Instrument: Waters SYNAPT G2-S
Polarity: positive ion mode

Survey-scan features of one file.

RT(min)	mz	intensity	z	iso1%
10.10	637.002	3.9e3	1	38
10.10	345.029	2.5e3	-	-
10.10	446.978	1.8e3	-	-
10.11	623.023	5.6e3	-	-
10.11	813.050	4.2e3	1	51
10.11	719.000	2.5e3	1	56
10.11	837.021	2.2e3	-	-
10.11	239.039	2.1e3	-	-
10.17	312.979	1.3e4	1	20
10.17	161.980	4.2e3	1	21
10.17	432.925	1.9e3	1	39
10.18	180.974	2.4e3	1	20
10.20	309.164	4.4e4	1	12
10.20	273.143	1.1e4	1	14
10.20	225.123	9.7e3	1	14
10.20	291.154	9.5e3	1	14
10.20	523.159	2.9e3	1	39
10.20	128.070	2.3e3	-	-
10.22	331.134	2.3e3	1	23
10.22	737.155	1.8e3	1	30
10.25	275.024	8.0e4	1	18
10.25	428.998	5.6e4	1	41
10.25	621.024	3.0e4	1	38
10.25	389.018	2.5e4	1	21
10.25	124.024	2.0e4	1	16
10.25	642.993	1.3e4	1	64
10.25	526.974	1.1e4	1	41
10.25	296.993	1.1e4	-	-
10.25	256.029	1.0e4	1	23
10.25	835.020	7.9e3	1	66
10.25	194.029	7.7e3	1	20
10.25	166.034	6.4e3	1	20
10.25	185.029	6.0e3	-	-
10.25	169.034	5.7e3	1	20
10.25	150.040	5.4e3	1	20
10.25	297.994	3.9e3	-	-
10.25	298.992	3.6e3	1	19
10.25	429.498	3.4e3	-	-
10.25	357.015	3.3e3	-	-
10.25	410.988	3.2e3	1	42
